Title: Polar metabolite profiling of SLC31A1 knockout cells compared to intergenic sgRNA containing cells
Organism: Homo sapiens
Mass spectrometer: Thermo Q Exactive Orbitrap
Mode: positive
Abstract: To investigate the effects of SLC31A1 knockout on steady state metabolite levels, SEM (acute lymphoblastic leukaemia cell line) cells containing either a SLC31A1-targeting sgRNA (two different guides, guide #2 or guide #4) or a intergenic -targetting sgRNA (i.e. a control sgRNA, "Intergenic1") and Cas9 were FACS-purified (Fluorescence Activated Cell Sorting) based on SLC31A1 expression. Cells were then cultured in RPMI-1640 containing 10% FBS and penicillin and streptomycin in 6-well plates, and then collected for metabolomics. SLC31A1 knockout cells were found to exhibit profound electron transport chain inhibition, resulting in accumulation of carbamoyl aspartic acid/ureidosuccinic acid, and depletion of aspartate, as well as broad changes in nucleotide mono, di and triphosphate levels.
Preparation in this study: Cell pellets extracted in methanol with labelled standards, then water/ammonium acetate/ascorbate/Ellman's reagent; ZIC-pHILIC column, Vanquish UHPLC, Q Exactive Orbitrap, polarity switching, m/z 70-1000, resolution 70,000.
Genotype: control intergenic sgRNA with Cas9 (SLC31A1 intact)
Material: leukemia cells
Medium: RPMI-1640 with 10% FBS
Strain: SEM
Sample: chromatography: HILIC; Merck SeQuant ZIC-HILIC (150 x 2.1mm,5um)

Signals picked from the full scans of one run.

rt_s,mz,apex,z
973,206.113,1.9e5,-
981,236.124,1.4e5,-
987,146.092,2.2e5,-
993,256.983,1.3e5,-
1002,176.103,3.7e5,-
1002,280.983,1.1e5,-
1005,274.994,1.5e5,-
1011,351.937,2.4e5,-
1020,311.944,1.5e5,-
1020,209.069,1.4e5,-
1020,221.017,1.0e5,-
1022,378.900,1.2e5,-
1024,375.937,2.2e5,1
1033,119.040,1.5e5,-
1034,146.165,1.0e6,-
1034,164.103,8.2e5,1
1034,72.081,6.0e5,-
1035,89.107,4.1e5,-
1035,173.117,1.5e5,-
1037,452.880,1.7e5,-
1038,172.133,1.1e6,-
1038,193.095,4.5e5,1
1038,163.071,1.9e5,-
1043,75.055,2.5e5,-
1046,250.051,8.4e5,-
1049,297.960,2.0e5,-
1050,198.001,1.5e5,-
1053,105.066,1.4e5,-
1055,273.960,1.1e5,-
1057,143.040,5.5e5,-
1058,405.199,2.1e5,-
1058,197.017,1.7e5,-
1060,335.157,1.1e5,-
1061,438.841,1.4e5,-
1062,374.903,3.4e5,-
1064,172.133,1.1e6,-
1064,296.926,2.2e5,-
1066,202.922,1.9e5,-
1066,186.944,1.8e5,-
1067,250.891,1.2e5,-
1067,268.893,1.2e5,-
1068,226.936,1.3e5,-
1068,292.908,1.2e5,-
1068,218.949,1.2e5,-
1068,362.897,1.1e5,-
1069,290.884,1.1e5,-
1074,250.177,1.2e5,-
1076,316.188,4.4e5,1
1078,128.915,2.1e5,-
1078,256.059,1.4e5,-
1079,194.115,6.0e5,-
1079,235.080,2.8e5,-
1080,128.914,6.3e5,-
1080,84.963,1.1e5,-
1081,875.773,1.6e5,-
1082,166.975,4.5e5,-
1083,128.993,7.1e5,-
1085,990.756,4.0e5,-
1085,749.799,2.5e5,-
1085,583.810,2.2e5,-
1085,866.754,1.7e5,-
1085,959.754,1.7e5,-
1085,817.718,1.6e5,-
1085,837.718,1.4e5,-
1085,248.931,1.3e5,-
1085,316.920,1.3e5,-
1085,444.850,1.1e5,-
1086,822.792,8.4e5,1
1086,128.945,5.4e5,-
1086,678.768,3.8e5,-
1086,274.925,3.6e5,-
1086,610.864,3.3e5,-
1086,864.781,3.1e5,-
1086,128.964,3.0e5,-
1086,499.828,2.9e5,-
1086,826.737,2.8e5,-
1086,791.791,2.6e5,-
1086,769.809,2.5e5,-
1086,917.764,2.1e5,-
1086,484.895,1.8e5,-
1086,234.822,1.7e5,-
1086,802.781,1.5e5,-
1086,274.789,1.4e5,-
1086,813.773,1.4e5,-
1086,413.265,1.3e5,-
1086,686.328,1.3e5,-
1086,162.953,1.2e5,-
1087,526.883,1.0e6,1
1087,213.110,9.1e5,1
1087,884.792,6.7e5,-
1087,760.790,6.5e5,-
1087,968.774,5.5e5,-
1087,685.827,3.7e5,-
1087,928.757,3.7e5,-
1087,623.827,3.6e5,-
1087,811.800,3.5e5,-
1087,612.836,3.2e5,-
1087,581.837,3.0e5,-
1087,625.785,3.0e5,-
1087,778.828,2.9e5,-
